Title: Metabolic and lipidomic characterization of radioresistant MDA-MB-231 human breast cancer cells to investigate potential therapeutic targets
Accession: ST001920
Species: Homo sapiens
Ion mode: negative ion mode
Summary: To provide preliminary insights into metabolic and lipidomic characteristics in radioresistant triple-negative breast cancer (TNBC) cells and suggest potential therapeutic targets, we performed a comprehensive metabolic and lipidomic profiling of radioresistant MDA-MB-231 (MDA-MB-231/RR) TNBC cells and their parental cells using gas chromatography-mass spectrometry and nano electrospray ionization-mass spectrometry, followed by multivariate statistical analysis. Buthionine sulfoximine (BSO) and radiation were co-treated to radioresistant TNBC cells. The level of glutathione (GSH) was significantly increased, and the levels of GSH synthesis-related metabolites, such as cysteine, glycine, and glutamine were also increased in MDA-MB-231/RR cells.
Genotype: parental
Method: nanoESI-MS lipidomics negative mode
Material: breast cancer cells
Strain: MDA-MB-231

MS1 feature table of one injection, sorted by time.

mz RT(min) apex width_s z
836.6 0.96 3.1e3 5 -
579.3 0.96 2.5e3 9 -
1062.4 0.96 2.4e3 8 -
614.7 0.96 2.2e3 2 -
666.2 0.96 2.0e3 3 -
845.6 0.96 1.9e3 2 1
889.8 0.96 1.8e3 1 -
833.4 0.96 2.7e3 8 -
776.7 0.96 2.6e3 2 -
552.4 0.96 2.4e3 3 -
750.6 0.96 2.4e3 3 1
556.2 0.96 2.1e3 6 -
638.1 0.96 1.9e3 12 -
732.6 0.96 1.8e3 1 -
718.6 0.96 3.8e3 6 -
748.8 0.96 3.2e3 1 -
861.7 0.96 2.7e3 5 1
1065.5 0.96 2.1e3 9 -
1066.8 0.96 2.0e3 2 -
624.0 0.96 2.0e3 13 -
619.3 0.96 2.0e3 4 -
607.0 0.97 4.4e3 11 -
612.0 0.97 4.3e3 7 -
607.2 0.97 2.8e3 1 -
606.3 0.97 2.7e3 10 -
615.4 0.97 2.7e3 3 -
832.4 0.97 2.3e3 3 -
581.4 0.97 2.2e3 3 -
816.5 0.97 2.2e3 9 -
582.8 0.97 4.0e3 1 -
613.5 0.97 3.1e3 6 -
832.4 0.97 2.1e3 12 -
804.6 0.97 2.1e3 5 -
1012.7 0.97 2.0e3 7 -
1011.7 0.97 2.0e3 2 -
649.1 0.97 1.9e3 7 -
621.2 0.97 1.8e3 8 -
558.6 0.97 4.9e3 4 -
558.1 0.97 2.7e3 2 -
831.6 0.97 2.6e3 8 1
749.6 0.97 2.0e3 4 -
642.2 0.97 2.0e3 6 -
865.6 0.98 2.2e3 4 -
790.8 0.98 2.1e3 1 -
790.5 0.98 4.0e3 8 -
590.2 0.98 3.7e3 11 -
540.1 0.98 3.0e3 12 -
819.6 0.98 2.5e3 2 -
632.7 0.98 2.1e3 3 -
642.6 0.98 2.0e3 2 -
1039.3 0.98 1.9e3 4 -
716.6 0.98 1.9e3 6 -
557.2 0.98 3.7e3 5 -
861.6 0.98 2.8e3 5 1
889.6 0.98 2.3e3 4 -
837.7 0.98 2.0e3 3 -
1012.8 0.98 1.9e3 2 -
550.3 0.98 4.5e3 1 -
618.0 0.98 3.0e3 4 -
640.0 0.98 2.9e3 12 -
591.1 0.98 2.9e3 9 -
593.4 0.98 2.5e3 1 -
642.0 0.98 2.1e3 9 -
539.1 0.98 4.9e3 8 -
789.9 0.98 2.9e3 2 -
810.0 0.98 2.8e3 10 -
630.6 0.98 2.7e3 15 -
581.6 0.98 2.5e3 7 -
645.2 0.98 2.0e3 2 -
620.1 0.98 1.9e3 8 -
1060.8 0.98 1.8e3 2 -
758.6 0.99 3.1e3 4 -
581.2 0.99 2.3e3 1 -
621.8 0.99 1.9e3 3 -
807.4 0.99 4.5e3 10 -
748.6 0.99 3.9e3 6 1
759.6 0.99 3.7e3 5 -
775.8 0.99 2.5e3 1 -
625.9 0.99 2.4e3 2 -
838.5 0.99 2.2e3 9 -
619.0 0.99 1.8e3 9 -
1068.3 0.99 1.8e3 3 -
835.7 0.99 3.7e3 2 -
836.6 0.99 3.5e3 6 -
576.2 0.99 3.0e3 4 -
593.1 0.99 2.6e3 5 -
600.1 0.99 2.5e3 7 -
889.6 0.99 2.3e3 5 1
792.5 0.99 2.1e3 8 1
816.4 0.99 1.9e3 9 -
820.6 0.99 1.9e3 6 -
1014.7 0.99 1.8e3 5 1
538.2 0.99 4.6e3 11 -
596.5 0.99 3.9e3 1 1
834.6 0.99 3.4e3 2 -
789.7 0.99 3.1e3 2 -
1041.6 0.99 2.5e3 11 -
511.1 0.99 4.2e3 4 -
863.7 0.99 3.9e3 1 -
510.2 0.99 2.7e3 9 -
577.4 0.99 2.6e3 3 -
883.8 0.99 1.8e3 1 -
1041.8 1.00 2.1e3 3 -
614.1 1.00 2.7e3 6 -
633.1 1.00 2.6e3 9 -
1066.5 1.00 2.1e3 2 -
550.4 1.00 3.0e3 3 -
719.6 1.00 2.8e3 7 -
600.0 1.00 2.5e3 7 -
888.7 1.00 3.4e3 4 -
613.2 1.00 3.1e3 1 -
758.8 1.00 2.7e3 6 -
750.5 1.00 2.3e3 3 -
1039.7 1.00 1.8e3 2 -
718.6 1.01 3.5e3 2 -
556.8 1.01 3.5e3 3 -
864.7 1.01 2.7e3 7 -
549.6 1.01 2.1e3 5 -
812.6 1.01 2.0e3 1 -
592.1 1.01 4.9e3 5 -
886.6 1.01 4.8e3 4 -
611.5 1.01 3.7e3 3 -
719.7 1.01 2.8e3 2 -
1064.6 1.01 2.4e3 8 -
597.7 1.01 2.1e3 2 -
1069.5 1.01 1.9e3 13 -
836.9 1.01 1.9e3 2 -
911.6 1.01 1.8e3 4 -
595.6 1.01 3.3e3 7 -
616.8 1.01 2.2e3 3 -
804.3 1.01 2.1e3 3 -
722.6 1.01 1.9e3 6 -
1042.5 1.01 1.9e3 16 -
814.4 1.01 1.8e3 6 -
758.2 1.01 3.7e3 12 -
746.6 1.01 2.5e3 9 -
641.0 1.01 2.0e3 7 -
804.6 1.01 1.9e3 5 -
575.5 1.01 1.9e3 5 -
818.6 1.01 3.3e3 2 -
589.2 1.01 3.2e3 5 -
909.6 1.01 1.8e3 6 -
807.7 1.02 4.8e3 7 -
539.3 1.02 4.7e3 3 -
583.8 1.02 4.2e3 2 -
534.5 1.02 3.4e3 1 -
600.1 1.02 2.5e3 9 -
840.4 1.02 2.0e3 2 -
557.1 1.02 3.8e3 6 -
1040.8 1.02 2.6e3 9 -
818.1 1.02 2.2e3 2 -
837.5 1.02 2.0e3 4 -
835.8 1.02 2.9e3 1 -
844.6 1.02 2.3e3 4 -
766.5 1.02 2.1e3 8 -
789.4 1.02 4.4e3 23 -
775.6 1.02 3.0e3 1 -
861.8 1.02 2.7e3 2 -
598.1 1.02 2.6e3 3 -
1063.9 1.02 1.8e3 2 -
887.7 1.03 5.1e3 3 -
607.4 1.03 2.7e3 1 -
534.1 1.03 2.6e3 11 -
567.1 1.03 4.3e3 9 -
776.6 1.03 2.6e3 6 -
883.6 1.03 2.6e3 7 -
831.2 1.03 2.3e3 7 -
764.5 1.03 2.3e3 4 -
1066.8 1.03 2.2e3 5 -
579.2 1.03 2.2e3 7 -
810.8 1.03 2.2e3 6 1
791.4 1.03 2.0e3 5 -
608.3 1.03 5.0e3 12 -
609.4 1.03 4.5e3 5 -
626.3 1.03 2.9e3 9 -
757.6 1.03 2.7e3 2 -
805.3 1.03 2.2e3 1 -
1063.5 1.03 2.1e3 8 -
638.2 1.03 1.9e3 12 -
720.6 1.03 1.8e3 8 -
783.6 1.03 2.1e3 6 -
761.4 1.03 4.3e3 9 -
606.9 1.03 4.2e3 12 -
593.3 1.03 2.9e3 6 -
577.2 1.03 2.5e3 14 -
693.6 1.03 2.1e3 2 -
830.5 1.03 1.9e3 5 -
560.1 1.04 3.3e3 7 -
863.4 1.04 3.0e3 2 -
569.3 1.04 2.7e3 6 1
806.5 1.04 2.4e3 8 -
630.3 1.04 2.2e3 12 -
1064.6 1.04 1.9e3 12 -
550.1 1.04 3.6e3 3 -
833.6 1.04 2.9e3 6 -
757.8 1.04 2.8e3 6 -
888.6 1.04 2.7e3 4 -
600.3 1.04 2.5e3 1 -
615.3 1.04 2.5e3 6 -
818.5 1.04 3.9e3 7 1
